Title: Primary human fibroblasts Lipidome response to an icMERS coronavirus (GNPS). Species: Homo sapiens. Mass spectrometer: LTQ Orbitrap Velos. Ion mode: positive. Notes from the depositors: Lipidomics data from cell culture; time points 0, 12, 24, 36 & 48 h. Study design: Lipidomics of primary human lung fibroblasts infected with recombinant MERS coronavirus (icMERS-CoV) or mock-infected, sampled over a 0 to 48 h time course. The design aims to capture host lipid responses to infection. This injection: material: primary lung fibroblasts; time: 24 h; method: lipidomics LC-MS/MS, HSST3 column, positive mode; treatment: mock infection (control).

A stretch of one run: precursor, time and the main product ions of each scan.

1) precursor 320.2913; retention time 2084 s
302.3465|1.000 303.2534|0.537 193.2231|0.296 109.1486|0.225 301.3612|0.214 123.1092|0.187 152.1417|0.175 222.2708|0.146 274.2215|0.145 285.3106|0.141 248.7388|0.126 164.2116|0.119 260.2766|0.107 111.0828|0.094 218.2678|0.083 181.2113|0.081 217.2489|0.078 220.9178|0.071 276.2524|0.070 278.3496|0.066 182.1974|0.057 183.2319|0.056

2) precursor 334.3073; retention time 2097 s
316.3073|1.000 317.2714|0.672 115.1544|0.270 299.2881|0.231 149.0064|0.178 97.1326|0.150 113.0583|0.135 274.3372|0.133 157.1942|0.131 169.1401|0.121 137.1810|0.120 99.1290|0.108 189.1430|0.095 235.2039|0.092 167.1842|0.091 225.2664|0.089 250.3161|0.086 131.0508|0.074 139.1261|0.070 173.1340|0.069 111.0848|0.069 152.1330|0.065

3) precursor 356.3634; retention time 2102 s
338.3595|1.000 300.3542|0.382 339.2850|0.316 104.0717|0.106 310.3660|0.096 298.3331|0.091 268.1447|0.073 269.1215|0.064 314.2711|0.040 320.3909|0.034 311.2994|0.031 282.2816|0.030 226.2393|0.027 266.8684|0.025 272.3119|0.025 312.2755|0.024 123.0437|0.023 321.2880|0.023 227.1723|0.023 286.2111|0.021 209.2485|0.021

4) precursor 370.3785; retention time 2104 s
355.1454|1.000 353.3717|0.594 259.2082|0.382 241.2023|0.147 129.0439|0.104 354.4178|0.082 324.3923|0.081 147.0592|0.073 335.3521|0.065 203.1621|0.049 336.4091|0.041 124.1600|0.034 245.3065|0.028 283.2434|0.025 343.3687|0.025 339.4087|0.025 287.3004|0.024 355.8901|0.023 217.2210|0.021

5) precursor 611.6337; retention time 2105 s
356.0978|1.000 355.1076|0.791 357.0800|0.483 593.5367|0.106 578.1941|0.073 594.5232|0.067 281.0499|0.058 313.3642|0.057 579.2648|0.057 372.0885|0.056 314.3469|0.045 371.2307|0.044 221.0961|0.042 555.4823|0.041 282.1084|0.037 551.3621|0.031 556.5741|0.029 373.0899|0.028 312.3593|0.027 267.0531|0.025 222.0977|0.025

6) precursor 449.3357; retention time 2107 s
431.4053|1.000 419.3275|0.227 413.4016|0.120 391.3805|0.091 123.1574|0.084 389.3306|0.084 393.3790|0.071 433.2934|0.067 349.3476|0.066 403.4181|0.058 361.4274|0.050 335.3540|0.044 407.4949|0.043 333.3642|0.043 417.4729|0.043 375.4211|0.039 309.1850|0.039 405.4804|0.036 151.0460|0.034 109.1225|0.032 165.1958|0.029 179.1370|0.028

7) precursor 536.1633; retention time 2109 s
299.0607|1.000 281.0502|0.683 149.0444|0.575 415.0352|0.395 344.9753|0.251 359.0274|0.159 167.0549|0.150 221.0836|0.119 223.0628|0.108 341.0165|0.088 239.0941|0.071 326.9647|0.063 147.0652|0.048 225.0419|0.045 140.1428|0.025 355.0695|0.022 417.8555|0.021

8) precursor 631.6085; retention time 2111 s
519.4901|1.000 518.4736|0.313 631.6034|0.273 476.4657|0.097 545.5915|0.072 477.5428|0.066 613.6458|0.061 364.3349|0.050 433.4951|0.049 432.4806|0.044 520.4761|0.042 489.5749|0.036 517.5284|0.030 488.4364|0.027 614.4858|0.027 431.3988|0.024 544.5003|0.023 571.5814|0.022 575.4789|0.022 334.2946|0.020

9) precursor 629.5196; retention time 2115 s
629.5198|1.000 517.3957|0.409 431.3353|0.218 543.4599|0.082 475.3977|0.075 487.3974|0.033 461.3330|0.030 614.4965|0.020 363.2727|0.019 500.4057|0.011 557.4778|0.009 556.4683|0.008 364.2802|0.008

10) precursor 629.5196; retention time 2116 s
517.4232|1.000 431.3430|0.200 543.5132|0.145 487.4221|0.085 461.3663|0.050 475.4349|0.041 518.0512|0.035 612.5259|0.034 364.2522|0.026 599.5533|0.023 611.4960|0.021

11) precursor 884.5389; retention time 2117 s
283.3148|1.000 227.1834|0.468 867.5264|0.349 797.6667|0.273 866.5696|0.210 799.5366|0.095 255.1524|0.084 825.6187|0.079 783.8052|0.077 699.7417|0.071 863.9088|0.050 271.2348|0.049 849.7382|0.041 459.3727|0.041 796.5845|0.038 872.9861|0.037 429.3655|0.036 228.0832|0.035 854.7209|0.033 705.7565|0.033 327.2077|0.033 544.4260|0.033

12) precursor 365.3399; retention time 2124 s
113.0594|1.000 123.1165|0.825 109.1009|0.814 137.1321|0.770 365.3369|0.699 151.1477|0.606 95.0853|0.543 137.0957|0.423 155.1062|0.387 97.1010|0.363 123.0801|0.352 165.1632|0.351 127.0750|0.343 111.1166|0.323 347.3289|0.317 294.2784|0.309 151.1113|0.279 141.0905|0.277 179.1425|0.263 165.1269|0.253 319.3358|0.251 179.1789|0.238

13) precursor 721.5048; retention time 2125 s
184.0726|1.000 309.2777|0.136 369.3494|0.129 213.1472|0.103 185.0766|0.075 310.2803|0.051 147.1168|0.045 199.1319|0.045 437.2038|0.039 160.0430|0.035 311.2958|0.033 115.0748|0.031 496.2963|0.028 465.2430|0.028 135.1167|0.027 161.1314|0.027 214.1496|0.026 109.1004|0.026 615.7006|0.025 282.2685|0.023 454.1375|0.023 692.2018|0.023

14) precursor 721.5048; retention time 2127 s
703.5897|1.000 353.1729|0.775 184.1720|0.470 663.6454|0.460 661.6565|0.421 704.5764|0.357 309.2618|0.354 606.6354|0.282 369.3487|0.244 660.5785|0.235 623.5736|0.232 662.6390|0.198 691.4979|0.192 601.5299|0.190 689.5231|0.189 528.6133|0.172 608.6122|0.158 640.5317|0.156 609.5634|0.153 597.4960|0.150 672.6981|0.145 677.7059|0.138

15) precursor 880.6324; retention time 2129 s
227.1999|1.000 283.2623|0.119 171.1375|0.116 255.2310|0.029 199.1683|0.027 111.0438|0.026

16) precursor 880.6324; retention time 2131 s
227.1251|1.000 283.2062|0.201 863.6433|0.122 255.1766|0.057 862.7582|0.041 793.4259|0.037 227.8875|0.031 199.1009|0.028

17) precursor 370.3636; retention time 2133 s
352.3564|1.000 370.3676|0.385 314.3405|0.167 95.0853|0.061 324.3253|0.055 340.3561|0.048 109.1009|0.043 325.3283|0.039 97.1010|0.036 118.0494|0.031 123.1162|0.030 111.1165|0.027 110.0960|0.025

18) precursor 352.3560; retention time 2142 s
334.2751|1.000 282.2466|0.340 254.1498|0.307 226.2108|0.283 268.2253|0.268 296.2951|0.260 184.1448|0.240 335.3087|0.229 212.2164|0.202 240.2375|0.168 198.1704|0.152 310.3253|0.134 316.3599|0.120 97.1095|0.106 265.2534|0.097 294.2828|0.091 111.0899|0.089 292.1715|0.088 307.3347|0.083 123.1034|0.066 125.0393|0.065 83.0711|0.065

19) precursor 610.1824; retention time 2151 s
355.0690|1.000 285.0087|0.270 221.0837|0.266 299.0608|0.204 149.0444|0.158 239.0942|0.140 281.0503|0.129 400.9833|0.112 415.0352|0.103 418.9936|0.068 266.9981|0.043 344.9755|0.042 167.0549|0.041 225.0421|0.027

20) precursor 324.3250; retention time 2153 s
306.3318|1.000 307.1933|0.450 212.1503|0.389 97.0732|0.296 279.1590|0.292 254.2640|0.280 111.0095|0.268 170.1879|0.244 268.3174|0.244 142.1011|0.230 240.2802|0.214 226.1964|0.213 282.3389|0.190 126.9838|0.189 166.1184|0.184 305.2811|0.177 139.1342|0.174 264.1675|0.154 99.1264|0.146 153.1143|0.146 275.2838|0.140 123.1144|0.131

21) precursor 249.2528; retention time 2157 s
132.1209|1.000 118.0850|0.261 231.1516|0.118 203.2343|0.021

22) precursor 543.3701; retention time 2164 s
525.4791|1.000 487.3546|0.582 526.3771|0.453 483.3723|0.320 485.5182|0.231 508.4377|0.198 507.6073|0.146 524.4971|0.134 527.1625|0.125 467.0255|0.110 431.4078|0.102 496.4286|0.099 498.4560|0.094 497.5179|0.089 469.3421|0.079 510.4896|0.078 283.3175|0.073 471.3188|0.069 337.2107|0.069 511.6546|0.069 501.4858|0.067 484.4419|0.054

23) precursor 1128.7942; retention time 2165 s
255.1662|1.000 1111.8179|0.326 227.0900|0.149 857.4771|0.039 299.2408|0.026 359.4117|0.026 487.4021|0.026 387.3293|0.025 1112.7006|0.025 603.4865|0.025 1111.1580|0.024 287.1718|0.024 885.7959|0.024 271.2261|0.021

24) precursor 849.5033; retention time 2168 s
385.2718|1.000 831.5742|0.637 695.5958|0.176 832.6423|0.162 311.1874|0.150 465.3921|0.150 762.6262|0.149 775.5848|0.145 757.6309|0.136 664.6085|0.108 813.6064|0.107 751.7362|0.105 761.8800|0.099 269.2234|0.091 789.6394|0.088 621.6146|0.084 293.2532|0.075 505.2837|0.075 387.3135|0.072 817.6172|0.072 806.7599|0.070 763.5278|0.064

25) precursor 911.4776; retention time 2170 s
911.4768|1.000 509.2026|0.699 527.2123|0.205 227.1997|0.040 373.2103|0.028 176.9916|0.027 583.2382|0.025 561.2589|0.018 124.9370|0.017

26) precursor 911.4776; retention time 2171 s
509.2675|1.000 510.2559|0.181 893.6356|0.047 527.2615|0.029

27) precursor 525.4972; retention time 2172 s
507.4460|1.000 509.0841|0.490 508.3965|0.289 469.3994|0.208 467.3602|0.178 255.1407|0.150 465.4616|0.118 339.2141|0.073 489.5598|0.067 516.5892|0.066 470.2214|0.064 481.4485|0.063 479.4870|0.060 363.4065|0.056 466.3997|0.055 464.7928|0.054 490.5087|0.052 395.3211|0.052 440.0276|0.052 424.3140|0.051 493.4596|0.051 451.4561|0.045

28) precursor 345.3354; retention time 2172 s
109.1009|1.000 201.1269|0.889 95.0853|0.847 149.1303|0.751 121.1006|0.664 177.1622|0.588 271.0941|0.580 149.0598|0.576 327.2354|0.561 197.0774|0.516 123.1162|0.420 247.1688|0.391 183.0625|0.376 327.2621|0.368 332.7646|0.346 214.0598|0.313 299.2261|0.308 206.1294|0.307 204.1427|0.307 99.0795|0.305 223.8091|0.291 113.0481|0.291

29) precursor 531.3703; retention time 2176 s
513.4222|1.000 475.3105|0.872 473.2680|0.340 486.4606|0.340 457.3192|0.299 512.5295|0.265 514.4462|0.133 474.4844|0.126 221.1563|0.125 471.3049|0.108 499.4302|0.093 401.3171|0.087 496.4311|0.087 495.5004|0.071 487.4781|0.070 431.2820|0.065 419.3426|0.056 335.3711|0.056 455.3905|0.055 397.3003|0.050 523.1525|0.046 291.2629|0.044

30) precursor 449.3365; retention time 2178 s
431.4210|1.000 419.4133|0.461 413.4006|0.085 391.4791|0.079 403.4663|0.075 393.3395|0.074 432.4413|0.060 430.4940|0.050 109.1156|0.042 337.3155|0.038 375.4009|0.036 151.1725|0.034 323.2399|0.032 362.4349|0.032 388.7567|0.030 141.1040|0.030 405.4851|0.030 291.2997|0.028 417.4255|0.028 279.2695|0.027 433.1654|0.025 321.2836|0.023

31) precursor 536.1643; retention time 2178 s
299.0607|1.000 281.0502|0.664 149.0444|0.548 415.0351|0.450 344.9752|0.202 359.0272|0.149 167.0548|0.129 223.0628|0.120 221.0836|0.105 341.0164|0.095 239.0939|0.065 326.9643|0.055 147.0651|0.044 225.0422|0.035 503.1061|0.029 355.0684|0.025 476.8683|0.025 417.8550|0.023

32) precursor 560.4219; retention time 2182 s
542.5133|1.000 473.3383|0.745 543.5035|0.612 541.5671|0.444 502.5617|0.351 525.3699|0.219 442.3954|0.190 504.3968|0.186 516.5779|0.149 528.6154|0.139 515.4926|0.131 501.3591|0.126 500.4332|0.110 498.4495|0.094 448.3958|0.089 524.5445|0.075 514.6873|0.064 474.3824|0.062 513.5690|0.062 503.3933|0.061 377.3787|0.058 487.5341|0.058

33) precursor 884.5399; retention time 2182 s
227.1997|1.000 184.0728|0.312 797.5074|0.259 283.2626|0.167 171.1374|0.124 223.9713|0.119 361.1765|0.081 329.0498|0.074 207.8466|0.073 329.2985|0.069 153.8887|0.069 828.9216|0.068 127.1229|0.067 128.1589|0.061 321.7072|0.059 355.9655|0.056

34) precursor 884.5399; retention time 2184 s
866.6904|1.000 797.7831|0.962 227.2157|0.614 699.6942|0.528 867.6512|0.513 799.5245|0.308 783.7809|0.305 824.7440|0.282 838.8845|0.241 744.5353|0.233 624.5851|0.223 826.8844|0.214 835.4417|0.200 668.5776|0.184 840.1683|0.181 788.6622|0.173 340.3682|0.162 810.6815|0.161 440.3792|0.160 543.4445|0.160 849.5994|0.157 500.4170|0.151

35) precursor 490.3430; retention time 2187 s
472.4409|1.000 473.3616|0.885 434.4462|0.267 455.2733|0.210 432.4047|0.178 430.3058|0.142 481.7009|0.134 402.2189|0.127 433.4113|0.106 336.4139|0.098 449.7900|0.089 448.3811|0.084 353.1687|0.082 413.3963|0.075 454.3812|0.073 347.3063|0.067 371.3925|0.066 299.2791|0.065 401.4089|0.064 471.7480|0.064 323.0947|0.063 360.4436|0.061

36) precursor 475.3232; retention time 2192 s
363.1978|1.000 362.1949|0.693 419.2605|0.487 418.2564|0.168 361.1916|0.086 306.1333|0.060 307.1347|0.058 374.3771|0.038 123.1162|0.034 109.1013|0.033 236.1255|0.028 106.8865|0.024 137.1329|0.021

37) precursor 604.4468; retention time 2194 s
132.1144|1.000 586.7579|0.557 587.5049|0.299 544.5703|0.137 585.9775|0.131 569.4244|0.105 492.5668|0.103 572.5585|0.090 546.6002|0.082 473.3759|0.075 517.5198|0.073 459.2023|0.073 545.4382|0.072 506.3989|0.070 529.5927|0.051 530.5944|0.048 548.5264|0.047 576.6950|0.041 474.2716|0.040 358.9351|0.040 405.3227|0.039 560.5099|0.038

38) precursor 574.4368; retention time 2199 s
102.1275|1.000 255.2309|0.133 227.1998|0.116 283.2619|0.046 199.1684|0.043 102.0914|0.040 256.2334|0.037 228.2038|0.035 417.2527|0.034 515.3459|0.024 516.3508|0.024 311.2921|0.023 361.1917|0.022

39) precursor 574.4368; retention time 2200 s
516.4449|1.000 473.4158|0.763 556.5311|0.625 557.4502|0.441 555.6346|0.436 517.4774|0.398 255.2275|0.325 227.1796|0.323 515.4457|0.315 311.3645|0.222 518.3675|0.176 283.3279|0.164 565.2607|0.134 542.6038|0.128 514.4460|0.126 199.2033|0.118 462.4865|0.100 539.5236|0.098 228.2912|0.095 256.3204|0.090 497.5812|0.064 500.4886|0.061

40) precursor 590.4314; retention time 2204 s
573.4835|1.000 572.6966|0.242 530.4739|0.074 555.2683|0.069 532.5458|0.060 474.4388|0.051 571.6744|0.050 545.4926|0.042 534.4108|0.042 558.4888|0.038 478.5057|0.034 502.4457|0.032 265.3026|0.029 309.2426|0.026 291.2052|0.025 503.5451|0.023 529.5682|0.022 492.7331|0.021 531.4718|0.021 169.2000|0.021 543.5608|0.021 475.3988|0.021

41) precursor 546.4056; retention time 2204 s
417.2537|1.000 361.1916|0.740 364.1740|0.493 473.3161|0.491 363.1699|0.278 133.0853|0.247 420.2364|0.159 291.2311|0.159 165.0908|0.090 247.2051|0.079 419.2352|0.065 307.1096|0.061 123.0801|0.061 308.1119|0.055 121.0646|0.055 210.1848|0.053 434.2129|0.051 209.1173|0.051 109.1003|0.049 308.3300|0.048 476.3003|0.047 95.0851|0.047

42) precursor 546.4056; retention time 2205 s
473.3600|1.000 529.4408|0.650 528.5337|0.247 490.3740|0.208 527.6075|0.093 476.2393|0.060 489.4508|0.045 474.1167|0.043 511.5246|0.038 472.3483|0.036 488.4468|0.034 486.4883|0.033 510.6085|0.027 538.0929|0.026 417.3596|0.024 474.9297|0.022 518.7260|0.021 433.4233|0.020 458.5460|0.020

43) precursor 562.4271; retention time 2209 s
467.0978|1.000 544.5173|0.715 545.4073|0.336 543.6288|0.219 502.5050|0.171 473.7413|0.153 475.4596|0.151 467.8368|0.117 476.4312|0.095 527.4406|0.083 329.0182|0.082 477.4373|0.075 503.5408|0.070 474.4717|0.070 506.3922|0.060 526.7633|0.049 516.5905|0.046 484.2162|0.045 407.1612|0.040 517.4785|0.040 448.4686|0.040 500.4178|0.039

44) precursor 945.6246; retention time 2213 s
473.3535|1.000 417.2538|0.345 361.2237|0.321 305.1603|0.036 472.6772|0.032

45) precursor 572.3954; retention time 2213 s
514.3431|1.000 100.1118|0.135 458.2809|0.102 572.4015|0.076 133.0858|0.030 473.3186|0.023

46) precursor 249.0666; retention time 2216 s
132.0972|1.000 118.0700|0.260 231.1673|0.179 207.1862|0.042 189.1303|0.034 175.1779|0.021 161.1639|0.020

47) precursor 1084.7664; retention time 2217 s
255.1920|1.000 227.1472|0.422 1067.8668|0.172 1066.9360|0.042 227.8033|0.031 813.6346|0.031 256.0396|0.026 271.3185|0.025 359.3582|0.024 299.2860|0.024 387.3995|0.023

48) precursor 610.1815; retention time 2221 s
355.0689|1.000 285.0088|0.269 221.0836|0.260 299.0607|0.207 149.0444|0.164 239.0941|0.151 281.0502|0.133 400.9836|0.111 415.0351|0.090 418.9940|0.068 344.9754|0.045 266.9983|0.044 167.0551|0.041 225.0424|0.023 489.0542|0.022

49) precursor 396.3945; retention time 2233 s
378.3780|1.000 379.3171|0.237 338.3013|0.155 350.3686|0.121 284.3018|0.110 360.4379|0.110 336.3629|0.080 282.3256|0.069 361.3821|0.065 364.4117|0.063 352.4227|0.061 337.3870|0.060 123.1006|0.057 354.3373|0.052 323.3274|0.038 351.3416|0.037 253.2634|0.035 310.3346|0.035 309.3351|0.034 365.4307|0.034 95.1308|0.033 366.4017|0.032

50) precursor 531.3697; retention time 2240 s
513.5566|1.000 475.3971|0.655 471.2538|0.239 403.3177|0.227 418.4439|0.222 473.4109|0.190 459.4413|0.187 514.4114|0.184 512.5582|0.168 488.4059|0.148 419.4106|0.115 487.3867|0.098 495.5737|0.087 503.3480|0.079 269.2574|0.073 474.4746|0.072 443.3550|0.066 496.4424|0.065 457.4744|0.057 271.1528|0.052 309.3172|0.049 123.1268|0.046

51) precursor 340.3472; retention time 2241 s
323.3291|1.000 322.3387|0.545 305.2979|0.462 304.2974|0.319 303.2877|0.054 241.2338|0.039 283.2757|0.034 255.2967|0.032 199.2014|0.031 227.1988|0.031 269.2412|0.030 284.2448|0.030 282.3017|0.029 150.0597|0.028 242.2539|0.028 213.2578|0.027 228.1719|0.026 270.2492|0.023 220.2146|0.021 214.1967|0.020

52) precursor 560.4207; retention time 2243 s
499.3981|1.000 517.3469|0.817 542.4991|0.764 543.4138|0.643 500.4977|0.269 541.5691|0.207 473.4780|0.158 502.4576|0.147 525.5361|0.139 515.4766|0.076 504.5006|0.076 360.4094|0.075 497.5907|0.070 458.5388|0.069 518.2720|0.068 389.3451|0.064 524.6124|0.063 486.5559|0.059 308.3568|0.055 290.2599|0.052 501.4177|0.052 462.4390|0.051

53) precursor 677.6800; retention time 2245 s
184.0726|1.000 201.0899|0.118 310.2808|0.077 309.2792|0.060 213.1493|0.049 573.9319|0.048 124.9993|0.044 327.1119|0.043 623.9384|0.042 506.0257|0.042 104.1071|0.039 150.9969|0.039 284.0873|0.039 225.8657|0.038 190.0885|0.038

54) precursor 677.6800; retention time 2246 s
339.3278|1.000 340.3274|0.486 338.3217|0.477 659.5827|0.095 677.6744|0.091 322.2827|0.034 660.4930|0.031 323.2653|0.027 617.5485|0.026 304.2914|0.026 621.4417|0.023 184.0783|0.023 619.4842|0.021

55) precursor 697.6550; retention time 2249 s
599.5699|1.000 679.4657|0.604 680.5268|0.417 638.5193|0.300 637.6286|0.238 600.6148|0.211 360.3474|0.172 639.5635|0.152 184.0474|0.152 369.2105|0.120 580.7072|0.105 681.5045|0.099 577.6350|0.089 566.4598|0.084 624.5348|0.080 585.5349|0.079 565.5315|0.078 621.5025|0.072 609.5257|0.068 623.5757|0.068 626.5608|0.066 640.4915|0.066

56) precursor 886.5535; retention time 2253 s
509.2296|1.000 485.2832|0.426 868.6129|0.288 799.6310|0.239 701.6937|0.207 549.2803|0.194 852.0618|0.159 510.1569|0.116 869.6555|0.110 827.6415|0.105 767.4248|0.105 626.6293|0.100 826.7357|0.098 854.6166|0.093 850.4994|0.088 309.2356|0.086 747.6559|0.085 654.7237|0.081 812.6161|0.069 687.6349|0.067 815.4910|0.063 483.2696|0.060

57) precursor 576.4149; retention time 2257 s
558.4980|1.000 559.4724|0.793 557.5974|0.367 516.4409|0.257 519.6141|0.247 518.5319|0.227 515.5040|0.217 517.5256|0.206 540.5475|0.137 533.4393|0.114 521.4429|0.105 530.6076|0.104 321.3750|0.096 491.4736|0.091 541.5386|0.090 445.3128|0.089 431.0868|0.084 567.9452|0.082 237.0105|0.081 544.5068|0.080 476.4065|0.077 464.4202|0.072

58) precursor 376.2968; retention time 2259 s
358.2398|1.000 359.2259|0.709 341.2766|0.441 109.0615|0.209 316.3028|0.182 320.1357|0.182 157.0575|0.159 207.1650|0.140 99.0908|0.128 123.0558|0.116 169.0877|0.113 137.1104|0.103 299.1111|0.089 165.0648|0.088 249.3110|0.080 331.2562|0.078 179.1964|0.077 301.2567|0.077 321.1432|0.069 338.4044|0.069 332.2432|0.068 290.3179|0.067

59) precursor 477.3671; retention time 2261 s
459.4218|1.000 460.3240|0.321 421.3672|0.202 441.4452|0.102 419.3265|0.101 445.4226|0.074 417.4226|0.073 401.2937|0.062 403.2941|0.048 433.4608|0.048 140.1140|0.037 420.3526|0.035 353.3515|0.033 418.3955|0.032 376.3847|0.031 389.3567|0.031 209.2130|0.030 151.1508|0.029 431.4528|0.029 379.3680|0.028 265.2791|0.026 435.3382|0.025

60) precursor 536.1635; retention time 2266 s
299.0608|1.000 281.0503|0.663 149.0445|0.535 415.0352|0.456 344.9754|0.205 359.0273|0.167 167.0549|0.135 223.0628|0.105 221.0836|0.101 341.0168|0.101 239.0941|0.074 326.9645|0.058 147.0651|0.040 225.0424|0.035 476.8685|0.030 503.1068|0.029 355.0687|0.026 417.8557|0.023

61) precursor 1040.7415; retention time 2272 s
255.1639|1.000 227.1450|0.562 1023.7531|0.156 387.3817|0.038 515.4156|0.027 487.4262|0.023 271.1483|0.021 359.2892|0.020

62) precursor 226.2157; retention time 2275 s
167.1501|1.000 209.1852|0.725 166.1410|0.524 208.1575|0.305 150.1545|0.239 100.1129|0.166 141.1732|0.083 136.1638|0.059 123.0780|0.053 180.2015|0.047 155.1644|0.046 122.1178|0.043 184.1272|0.040 152.1902|0.039 168.2115|0.024 164.1588|0.024 183.2095|0.022

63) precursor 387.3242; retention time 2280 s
201.0997|1.000 370.3228|0.253 369.2030|0.135 219.1071|0.079 173.0666|0.076 352.3510|0.056 331.2622|0.022
